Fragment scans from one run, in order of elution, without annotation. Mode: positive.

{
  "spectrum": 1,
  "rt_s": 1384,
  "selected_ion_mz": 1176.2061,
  "peaks": [[355.202, 432], [419.121, 127], [429.286, 197], [538.061, 172], [730.206, 381], [999.132, 214], [1039.133, 430], [1053.193, 191], [1069.240, 291], [1070.556, 161], [1088.060, 603], [1090.773, 744], [1091.733, 539], [1108.632, 534], [1117.554, 230], [1127.150, 1000], [1141.369, 275], [1159.195, 497]]
}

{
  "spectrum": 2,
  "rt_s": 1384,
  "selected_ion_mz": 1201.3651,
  "peaks": [[549.125, 271], [779.631, 325], [835.744, 275], [836.630, 219], [838.732, 481], [851.689, 257], [890.998, 189], [913.697, 245], [1025.141, 328], [1039.110, 327], [1113.069, 1000], [1136.862, 349], [1143.541, 270], [1146.439, 378], [1157.473, 184], [1165.374, 170], [1182.979, 159], [1183.880, 352]]
}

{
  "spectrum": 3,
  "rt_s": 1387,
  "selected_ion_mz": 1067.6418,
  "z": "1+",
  "peaks": [[134.044, 36], [171.122, 39], [421.024, 40], [545.583, 37], [552.987, 42], [579.132, 39], [619.437, 38], [621.559, 38], [632.453, 41], [649.688, 47], [695.453, 43], [787.322, 147], [841.949, 39], [843.393, 695], [899.455, 890], [932.845, 41], [955.519, 1000], [1011.582, 170]]
}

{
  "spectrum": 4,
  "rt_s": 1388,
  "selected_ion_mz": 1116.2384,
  "peaks": [[355.069, 67], [820.115, 55], [891.062, 69], [905.138, 160], [919.224, 72], [954.032, 61], [979.093, 402], [993.134, 424], [1009.169, 691], [1028.138, 162], [1067.166, 752], [1079.559, 58], [1080.572, 210], [1081.306, 1000], [1082.328, 55], [1083.220, 211], [1097.526, 65], [1099.068, 691]]
}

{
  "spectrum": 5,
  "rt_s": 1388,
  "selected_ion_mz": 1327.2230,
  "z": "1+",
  "peaks": [[1101.058, 149], [1115.034, 114], [1131.213, 32], [1188.218, 85], [1189.118, 417], [1201.764, 47], [1203.022, 134], [1204.246, 46], [1205.043, 162], [1221.051, 145], [1276.976, 1000], [1277.807, 33], [1292.408, 189], [1293.064, 655], [1293.941, 40]]
}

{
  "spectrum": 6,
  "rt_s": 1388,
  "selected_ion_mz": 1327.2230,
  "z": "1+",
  "peaks": [[1026.105, 37], [1085.059, 34], [1100.151, 148], [1114.096, 74], [1129.997, 46], [1187.241, 103], [1188.225, 512], [1202.047, 129], [1204.242, 114], [1207.871, 41], [1219.692, 47], [1220.362, 146], [1221.426, 34], [1238.981, 34], [1275.396, 274], [1276.191, 1000], [1291.078, 160], [1292.218, 806]]
}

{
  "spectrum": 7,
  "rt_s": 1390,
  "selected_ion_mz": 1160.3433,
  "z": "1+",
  "peaks": [[355.120, 970], [429.052, 1000], [481.060, 174], [503.078, 448], [519.128, 418], [805.036, 338], [811.623, 354], [937.925, 316], [1040.264, 203], [1071.983, 677], [1086.176, 137], [1093.786, 273], [1094.467, 184], [1100.908, 190], [1109.619, 367], [1111.159, 767], [1124.677, 337], [1144.525, 163]]
}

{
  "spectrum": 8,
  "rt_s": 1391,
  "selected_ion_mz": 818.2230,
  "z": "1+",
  "peaks": [[147.066, 133], [149.045, 254], [184.073, 258], [207.032, 75], [221.084, 463], [225.043, 128], [239.095, 94], [266.999, 140], [281.051, 502], [285.010, 162], [299.062, 260], [326.966, 62], [341.018, 294], [344.977, 62], [355.070, 1000], [359.029, 140], [400.985, 117], [415.037, 225]]
}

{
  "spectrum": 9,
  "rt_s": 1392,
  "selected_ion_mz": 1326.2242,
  "peaks": [[1011.099, 49], [1025.252, 53], [1099.024, 131], [1113.158, 217], [1172.902, 59], [1186.074, 55], [1187.094, 682], [1201.064, 275], [1202.317, 152], [1203.057, 433], [1218.980, 210], [1274.480, 195], [1275.086, 1000], [1275.935, 75], [1291.040, 834], [1291.952, 49], [1295.558, 46], [1309.180, 51]]
}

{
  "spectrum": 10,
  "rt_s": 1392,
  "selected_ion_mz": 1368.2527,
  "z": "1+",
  "peaks": [[651.083, 1000], [809.537, 249], [836.799, 364], [948.360, 245], [961.508, 289], [1023.478, 221], [1072.203, 275], [1096.365, 260], [1145.831, 544], [1192.871, 207], [1250.802, 295], [1278.229, 378], [1279.241, 391], [1280.830, 399], [1309.048, 573], [1315.128, 474], [1351.808, 489], [1352.964, 186]]
}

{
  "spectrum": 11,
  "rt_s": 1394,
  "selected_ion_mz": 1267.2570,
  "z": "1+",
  "peaks": [[953.075, 78], [1041.171, 189], [1054.355, 72], [1055.229, 79], [1070.998, 96], [1128.483, 158], [1129.155, 533], [1143.307, 225], [1144.560, 61], [1145.212, 139], [1160.619, 153], [1161.311, 191], [1203.137, 73], [1216.138, 229], [1217.126, 1000], [1231.995, 100], [1233.063, 572], [1233.677, 59]]
}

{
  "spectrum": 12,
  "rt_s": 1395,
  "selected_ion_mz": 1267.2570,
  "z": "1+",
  "peaks": [[937.871, 62], [1040.111, 220], [1054.179, 281], [1056.091, 62], [1070.077, 171], [1127.927, 707], [1141.231, 82], [1142.154, 83], [1143.992, 213], [1158.793, 62], [1159.851, 367], [1176.191, 77], [1178.954, 95], [1215.565, 355], [1216.197, 1000], [1217.727, 64], [1231.989, 633], [1251.158, 102]]
}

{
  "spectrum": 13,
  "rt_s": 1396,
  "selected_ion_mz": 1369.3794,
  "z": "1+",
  "peaks": [[281.017, 65], [341.104, 50], [343.031, 77], [355.105, 363], [356.017, 115], [357.048, 60], [358.144, 52], [371.067, 61], [429.064, 362], [430.062, 198], [431.077, 175], [445.094, 50], [503.107, 121], [504.303, 76], [505.178, 79], [1333.667, 73], [1335.055, 351], [1336.118, 1000]]
}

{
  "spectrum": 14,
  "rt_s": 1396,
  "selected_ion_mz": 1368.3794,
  "peaks": [[281.173, 57], [325.072, 52], [326.968, 34], [341.096, 184], [355.068, 431], [371.198, 45], [429.096, 623], [445.193, 85], [503.089, 261], [1316.020, 33], [1317.517, 30], [1330.665, 48], [1331.930, 326], [1333.289, 1000]]
}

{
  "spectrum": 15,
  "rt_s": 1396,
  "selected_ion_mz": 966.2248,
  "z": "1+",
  "peaks": [[147.066, 372], [149.045, 712], [207.032, 114], [221.084, 764], [225.043, 207], [239.095, 164], [281.051, 259], [299.062, 121], [341.018, 154], [355.071, 93], [400.985, 225], [415.036, 76], [460.952, 348], [475.004, 112], [534.970, 494], [594.937, 657], [608.990, 98], [668.956, 1000]]
}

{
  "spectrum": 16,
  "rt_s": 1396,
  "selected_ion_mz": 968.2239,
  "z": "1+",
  "peaks": [[147.065, 451], [149.045, 955], [221.084, 922], [222.084, 184], [225.043, 238], [239.095, 198], [281.051, 242], [460.949, 214], [462.949, 212], [534.969, 215], [535.969, 214], [536.968, 419], [594.934, 237], [595.935, 190], [596.936, 489], [668.953, 236], [669.955, 347], [670.954, 1000]]
}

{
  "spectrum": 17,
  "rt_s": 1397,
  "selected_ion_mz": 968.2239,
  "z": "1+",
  "peaks": [[773.076, 33], [847.104, 129], [934.464, 191], [935.174, 1000], [949.982, 39], [951.147, 703]]
}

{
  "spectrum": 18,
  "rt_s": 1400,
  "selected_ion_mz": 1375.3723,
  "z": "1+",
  "peaks": [[111.047, 785], [117.928, 782], [142.034, 692], [249.790, 766], [355.166, 892], [405.837, 710], [470.524, 808], [506.753, 841], [517.365, 811], [596.596, 789], [668.682, 1000], [936.911, 729], [1367.440, 754]]
}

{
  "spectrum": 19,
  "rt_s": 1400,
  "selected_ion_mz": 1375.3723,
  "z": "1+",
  "peaks": [[431.206, 293], [1339.298, 422], [1340.246, 1000]]
}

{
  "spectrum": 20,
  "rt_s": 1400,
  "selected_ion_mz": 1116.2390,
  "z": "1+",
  "peaks": [[369.294, 55], [757.154, 52], [807.122, 55], [818.087, 183], [852.974, 56], [892.040, 145], [905.278, 77], [906.236, 176], [979.336, 229], [980.151, 773], [994.083, 211], [1010.267, 175], [1029.031, 72], [1067.552, 313], [1068.278, 1000], [1082.154, 312], [1084.221, 382], [1100.139, 369]]
}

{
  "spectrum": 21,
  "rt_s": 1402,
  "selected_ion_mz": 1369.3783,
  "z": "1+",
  "peaks": [[324.950, 47], [326.973, 85], [341.071, 150], [343.060, 50], [355.061, 261], [356.054, 84], [357.038, 48], [429.102, 248], [431.110, 95], [445.138, 62], [503.028, 158], [504.108, 134], [505.042, 112], [519.190, 45], [653.077, 51], [1332.993, 86], [1333.825, 88], [1335.136, 1000]]
}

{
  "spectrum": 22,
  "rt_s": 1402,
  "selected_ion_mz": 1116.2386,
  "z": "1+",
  "peaks": [[757.056, 50], [817.054, 83], [891.012, 243], [905.001, 214], [939.944, 68], [978.531, 160], [979.174, 793], [993.081, 167], [1009.118, 131], [1027.193, 70], [1028.057, 124], [1066.971, 1000], [1067.641, 104], [1074.793, 41], [1081.016, 282], [1083.089, 600], [1083.708, 51], [1099.147, 314]]
}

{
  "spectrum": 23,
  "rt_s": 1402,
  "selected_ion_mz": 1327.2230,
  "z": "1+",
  "peaks": [[1101.054, 69], [1115.044, 98], [1131.201, 69], [1188.492, 57], [1189.114, 231], [1203.282, 83], [1205.012, 145], [1220.729, 60], [1221.331, 146], [1277.029, 1000], [1292.576, 188], [1293.262, 273]]
}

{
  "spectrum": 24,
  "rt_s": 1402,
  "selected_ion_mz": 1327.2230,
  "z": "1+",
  "peaks": [[1099.180, 68], [1100.060, 109], [1102.118, 30], [1114.116, 61], [1129.812, 58], [1187.033, 85], [1188.145, 239], [1189.125, 56], [1202.260, 84], [1204.046, 112], [1219.242, 124], [1220.076, 185], [1264.102, 34], [1275.466, 263], [1276.226, 1000], [1291.953, 778], [1294.087, 69], [1312.543, 49]]
}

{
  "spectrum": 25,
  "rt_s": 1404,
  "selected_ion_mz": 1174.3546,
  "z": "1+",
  "peaks": [[281.042, 590], [341.228, 230], [355.093, 1000], [356.072, 374], [429.056, 470], [430.117, 412], [430.759, 289], [446.145, 354], [504.128, 351], [745.002, 215], [874.067, 491], [953.151, 234], [953.902, 261], [1013.125, 249], [1087.008, 228], [1111.572, 755], [1112.393, 872], [1118.030, 210]]
}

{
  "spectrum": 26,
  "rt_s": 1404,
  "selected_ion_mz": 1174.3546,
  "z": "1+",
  "peaks": [[281.027, 276], [355.029, 881], [429.151, 1000], [503.162, 414], [547.385, 231], [594.772, 227], [998.025, 211], [1035.492, 155], [1084.833, 119], [1086.038, 364], [1089.640, 684], [1093.498, 131], [1095.214, 236], [1109.136, 131], [1109.853, 261], [1111.010, 575], [1111.637, 128], [1157.415, 167]]
}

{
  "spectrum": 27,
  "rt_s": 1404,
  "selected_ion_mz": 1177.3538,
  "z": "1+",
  "peaks": [[280.959, 177], [356.003, 212], [428.879, 153], [429.982, 156], [431.085, 137], [504.337, 401], [505.253, 308], [520.124, 244], [577.036, 208], [610.141, 118], [966.117, 139], [1068.120, 383], [1089.018, 138], [1112.620, 131], [1114.034, 1000], [1120.562, 218], [1141.726, 255], [1148.944, 184]]
}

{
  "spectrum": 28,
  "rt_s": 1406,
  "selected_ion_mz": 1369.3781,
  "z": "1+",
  "peaks": [[281.139, 112], [326.123, 97], [341.064, 132], [355.046, 669], [356.048, 99], [371.220, 100], [429.097, 947], [430.137, 275], [445.063, 97], [503.196, 325], [504.201, 247], [578.051, 117], [1094.887, 96], [1096.130, 151], [1318.265, 122], [1332.259, 306], [1333.677, 837], [1334.463, 1000]]
}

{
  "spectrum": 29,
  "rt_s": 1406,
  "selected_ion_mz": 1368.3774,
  "peaks": [[281.075, 193], [325.080, 82], [326.924, 113], [340.969, 336], [355.134, 666], [359.032, 109], [371.084, 100], [429.030, 955], [445.068, 243], [503.057, 497], [519.187, 50], [576.818, 127], [650.967, 81], [1316.453, 127], [1317.275, 78], [1331.277, 75], [1332.261, 939], [1333.251, 1000]]
}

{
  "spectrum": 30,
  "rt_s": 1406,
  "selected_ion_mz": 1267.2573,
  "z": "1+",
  "peaks": [[1041.083, 107], [1055.104, 88], [1071.121, 65], [1128.536, 71], [1129.156, 165], [1142.917, 108], [1145.161, 49], [1160.919, 86], [1216.579, 300], [1217.192, 656], [1231.854, 87], [1233.081, 1000], [1233.985, 44]]
}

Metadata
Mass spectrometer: LTQ Velos ETD
Run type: pooled QC
Method: lipidomics LC-MS/MS positive mode
Study: Undiagnosed Disease Network Study Results, CSF lipidomics and metabolomics
